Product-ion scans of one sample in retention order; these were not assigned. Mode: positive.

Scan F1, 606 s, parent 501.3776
**above 20% of base peak** 140.069, 230.115, 261.213, 360.178, 372.123, 461.277, 462.255, 485.315, 499.301, 499.358

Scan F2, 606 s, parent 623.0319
**above 20% of base peak** 393.971, 475.994, 477.988, 540.006, 558.016, 623.031
**5-20%** 331.953, 413.976, 415.970, 455.988

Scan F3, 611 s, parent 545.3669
**above 20% of base peak** 545.370
**5-20%** 157.123, 183.064, 371.245, 429.278, 432.238, 483.388, 543.380
**below 5%** 353.246, 482.380

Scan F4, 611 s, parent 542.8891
**above 20% of base peak** 99.083, 115.073, 157.121, 215.169, 370.257, 482.387, 540.522, 541.372
**5-20%** 117.090, 371.240

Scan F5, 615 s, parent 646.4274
**above 20% of base peak** 234.151, 280.151, 347.129, 403.204, 404.198, 459.249, 474.276, 515.312, 586.404, 646.418

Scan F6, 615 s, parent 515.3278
**above 20% of base peak** 291.083, 347.146, 403.209
**5-20%** 215.058, 348.142, 404.213, 459.264, 460.281
**below 5%** 197.032, 197.059

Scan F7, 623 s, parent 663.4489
**above 20% of base peak** 439.199, 495.221, 495.269, 496.265, 551.331, 607.400
**5-20%** 440.203, 496.206, 551.280, 552.330

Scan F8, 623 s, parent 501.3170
**above 20% of base peak** 501.317
**5-20%** 461.274
**below 5%** 116.072, 127.061, 167.086, 197.073, 234.008, 257.058, 499.260, 499.369

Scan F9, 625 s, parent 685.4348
**above 20% of base peak** 685.430
**5-20%** 359.029
**below 5%** 132.105, 250.082, 259.214, 263.127, 283.111, 415.230, 459.297, 608.392

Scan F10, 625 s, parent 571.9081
**above 20% of base peak** 157.122, 371.236, 429.288, 569.419
**5-20%** 117.088, 215.163, 284.294, 371.271, 568.552, 569.566

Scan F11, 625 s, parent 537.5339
**above 20% of base peak** 282.281, 283.285
**5-20%** 281.260, 281.298, 283.247, 299.254, 299.300, 299.320
**below 5%** 254.249, 300.271

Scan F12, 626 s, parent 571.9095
**above 20% of base peak** 157.124
**5-20%** 158.135, 175.130, 206.138, 229.154, 284.292, 353.241, 553.356, 569.249, 569.426

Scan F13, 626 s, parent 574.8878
**above 20% of base peak** 115.061, 157.106, 157.126, 177.127, 193.068, 215.129, 215.180, 317.114, 331.215, 334.207

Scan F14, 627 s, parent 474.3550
**above 20% of base peak** 362.228, 471.359, 474.350
**5-20%** 250.092, 250.114, 294.162, 363.231, 432.233, 471.329, 472.367

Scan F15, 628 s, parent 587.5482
**above 20% of base peak** 587.544
**5-20%** 177.095, 351.948, 475.957, 557.975, 558.014, 558.050
**below 5%** 156.064, 261.132, 360.164

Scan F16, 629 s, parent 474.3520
**above 20% of base peak** 183.065, 269.192, 276.170, 294.165, 362.217, 363.231, 432.208, 471.361, 472.363, 472.393

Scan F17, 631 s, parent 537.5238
**above 20% of base peak** 282.275, 283.280
**5-20%** 281.292, 299.302
**below 5%** 254.245, 284.282, 300.306

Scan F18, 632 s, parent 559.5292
**above 20% of base peak** 559.533
**below 5%** 107.087, 132.107, 157.119, 177.069, 177.084, 192.119, 193.109, 309.174, 360.144

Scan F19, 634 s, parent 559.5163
**above 20% of base peak** 559.522
**below 5%** 95.088, 132.097, 135.095, 156.104, 167.098, 201.035, 223.136, 254.064, 312.176

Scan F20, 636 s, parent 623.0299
**above 20% of base peak** 393.966, 475.987, 477.984, 540.001, 558.016, 623.029
**5-20%** 331.947, 413.972, 415.965, 455.982

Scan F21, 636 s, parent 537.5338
**above 20% of base peak** 282.277
**5-20%** 281.294, 283.282, 299.305
**below 5%** 300.308, 495.296

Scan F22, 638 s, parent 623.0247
**above 20% of base peak** 393.958, 475.981, 477.978, 539.994, 558.003, 623.030
**5-20%** 413.964, 415.976, 455.979, 541.001

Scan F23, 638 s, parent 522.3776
**above 20% of base peak** 149.026
**5-20%** 132.102, 150.022, 167.021
**below 5%** 147.119, 149.065, 153.103, 210.141, 240.125, 520.373

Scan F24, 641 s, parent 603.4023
**above 20% of base peak** 115.072, 157.125, 159.125, 215.166, 233.169, 371.235, 429.289, 565.353, 601.420, 601.528

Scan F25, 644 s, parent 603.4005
**above 20% of base peak** 157.125, 215.168, 371.243, 429.283, 601.539
**5-20%** 99.078, 353.233, 411.278, 582.893, 601.445

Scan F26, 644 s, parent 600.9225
**above 20% of base peak** 157.121, 175.134, 215.158, 295.200, 371.230, 429.280
**5-20%** 216.167, 233.169, 273.199, 487.322

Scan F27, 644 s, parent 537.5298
**above 20% of base peak** 282.280
**5-20%** 281.294, 283.278, 299.297, 300.301

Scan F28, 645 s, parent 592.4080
**above 20% of base peak** 157.119, 177.112, 213.080, 309.326, 310.313, 327.321, 327.351, 354.248, 481.279, 589.551

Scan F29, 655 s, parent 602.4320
**above 20% of base peak** 490.320, 491.325, 600.425, 602.439
**5-20%** 251.147, 281.143, 311.292, 343.318, 378.197, 488.297

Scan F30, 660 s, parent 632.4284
**above 20% of base peak** 632.428
**5-20%** 157.124, 215.163, 429.280
**below 5%** 177.120, 206.139, 233.178, 371.239, 447.292, 527.352

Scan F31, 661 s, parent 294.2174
**above 20% of base peak** 125.070, 221.166, 247.143, 249.160, 250.161, 294.218
**5-20%** 137.071, 193.135, 222.165, 292.200

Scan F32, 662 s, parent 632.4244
**above 20% of base peak** 157.122, 632.424
**5-20%** 215.160
**below 5%** 158.122, 206.140, 353.231, 371.242, 429.279, 545.361, 603.400

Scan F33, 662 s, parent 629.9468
**above 20% of base peak** 157.120, 215.160, 371.233
**5-20%** 99.079, 115.074, 233.169, 235.155, 273.208, 295.180, 355.067

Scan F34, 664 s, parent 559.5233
**above 20% of base peak** 559.523
**5-20%** 158.091, 209.195
**below 5%** 150.083, 174.959, 281.124

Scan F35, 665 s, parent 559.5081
**above 20% of base peak** 149.124, 174.117, 177.072, 205.101, 286.094, 341.143, 349.141, 401.306, 541.484, 557.450

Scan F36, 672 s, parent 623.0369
**above 20% of base peak** 393.973, 455.990, 477.993, 540.003, 558.020, 623.032
**5-20%** 413.980, 415.975, 475.996, 541.006

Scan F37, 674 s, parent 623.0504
**above 20% of base peak** 393.973, 414.014, 415.977, 456.024, 476.020, 477.998, 540.005, 540.048, 558.003, 558.059

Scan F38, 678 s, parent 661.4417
**above 20% of base peak** 99.082, 136.059, 157.120, 158.133, 160.994, 166.052, 215.147, 487.343, 545.353, 659.506

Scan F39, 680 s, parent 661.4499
**above 20% of base peak** 157.119, 206.126, 215.162, 233.168, 659.432, 659.490
**5-20%** 111.079, 487.300, 659.272, 659.558

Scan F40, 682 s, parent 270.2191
**above 20% of base peak** 168.098, 207.145, 224.130, 225.122, 225.158, 226.151
**5-20%** 140.106, 169.085, 226.106, 227.144

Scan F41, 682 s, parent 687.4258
**above 20% of base peak** 171.150, 226.041, 355.064, 359.023, 361.026, 371.262, 481.240, 576.345, 685.298, 685.437

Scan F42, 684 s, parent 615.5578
**above 20% of base peak** 615.557
**5-20%** 157.104, 308.094, 329.228, 443.211
**below 5%** 167.066, 169.083, 253.104

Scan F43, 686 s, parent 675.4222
**above 20% of base peak** 675.431
**5-20%** 329.240, 435.280, 672.600, 673.402, 673.516
**below 5%** 153.091, 183.071, 229.158, 419.035

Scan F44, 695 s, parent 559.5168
**above 20% of base peak** 559.513
**5-20%** 120.083, 162.094, 247.182, 307.109, 361.200, 404.140, 499.290

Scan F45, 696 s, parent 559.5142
**above 20% of base peak** 559.516
**5-20%** 517.257
**below 5%** 203.100, 218.201, 227.162, 249.155, 350.086, 465.216, 483.326, 499.235

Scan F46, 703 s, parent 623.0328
**above 20% of base peak** 393.969, 475.986, 477.988, 540.004, 558.011, 623.033
**5-20%** 413.974, 415.974, 455.984, 541.007

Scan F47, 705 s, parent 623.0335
**above 20% of base peak** 455.982, 477.992, 540.005, 558.023, 623.030
**5-20%** 269.930, 331.955, 393.971, 413.981, 457.984

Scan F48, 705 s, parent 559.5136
**above 20% of base peak** 557.436, 559.519
**5-20%** 101.065, 103.039, 162.052, 185.080, 191.149, 320.078, 359.164, 361.206

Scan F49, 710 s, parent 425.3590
**above 20% of base peak** 425.362
**5-20%** 118.090, 135.114, 142.095, 153.125, 163.071, 242.127, 265.063, 423.124, 423.208

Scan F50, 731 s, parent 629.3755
**above 20% of base peak** 629.370
**5-20%** 122.101, 171.148, 215.109, 299.067, 625.871
**below 5%** 260.136, 315.102, 342.312, 433.205

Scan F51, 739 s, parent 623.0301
**above 20% of base peak** 353.954, 393.974, 475.983, 477.993, 540.003, 558.020, 623.029
**5-20%** 289.941, 349.968, 455.982

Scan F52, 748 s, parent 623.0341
**above 20% of base peak** 331.952, 477.988, 540.005, 558.019, 623.030
**5-20%** 393.968, 415.969, 416.952, 457.987, 541.007

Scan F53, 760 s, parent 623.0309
**above 20% of base peak** 393.969, 415.974, 455.986, 477.989, 540.005, 623.033
**5-20%** 290.931, 307.164, 349.951, 558.015

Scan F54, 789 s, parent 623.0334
**above 20% of base peak** 393.969, 455.988, 475.991, 477.987, 540.004, 558.015, 623.028
**5-20%** 331.949, 413.972, 541.005

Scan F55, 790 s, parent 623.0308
**above 20% of base peak** 393.976, 455.990, 475.995, 477.986, 540.006, 558.016, 623.034
**5-20%** 413.981, 415.972, 541.016

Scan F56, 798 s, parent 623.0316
**above 20% of base peak** 455.989, 475.995, 477.990, 540.006, 558.017, 623.031
**5-20%** 393.970, 413.976, 415.972, 541.009

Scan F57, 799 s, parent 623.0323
**above 20% of base peak** 393.970, 475.993, 477.989, 540.005, 558.018, 623.031
**5-20%** 331.952, 413.974, 415.972, 455.986

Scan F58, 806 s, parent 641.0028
**above 20% of base peak** 186.125, 288.157, 323.894, 565.187, 602.023, 603.020, 622.051
**5-20%** 211.150, 457.012, 537.738

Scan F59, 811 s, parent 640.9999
**above 20% of base peak** 346.879, 446.051, 453.479, 519.991, 524.334, 540.013, 582.004, 583.556, 602.016, 622.037

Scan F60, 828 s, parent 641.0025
**above 20% of base peak** 602.021
**5-20%** 177.997, 207.036, 231.176, 274.060, 429.052, 589.017

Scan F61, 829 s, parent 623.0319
**above 20% of base peak** 393.971, 455.986, 475.995, 477.989, 540.006, 558.016, 623.032
**5-20%** 331.953, 413.977, 415.972

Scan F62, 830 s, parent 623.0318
**above 20% of base peak** 393.970, 475.993, 477.989, 540.005, 558.017, 623.031
**5-20%** 413.976, 415.974, 455.987, 541.010

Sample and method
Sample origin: Cutibacterium acnes
Instrument: maXis
Study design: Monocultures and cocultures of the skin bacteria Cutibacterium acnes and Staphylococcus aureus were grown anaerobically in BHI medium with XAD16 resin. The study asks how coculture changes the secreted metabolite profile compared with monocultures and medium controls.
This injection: medium: BHI with XAD16; method: C18 reversed phase, maXis Q-TOF, ESI positive; extract: methanol-water (4:1); material: culture XAD16 extract; treatment: monoculture; strain: KPA171202; setting: anaerobic
Project: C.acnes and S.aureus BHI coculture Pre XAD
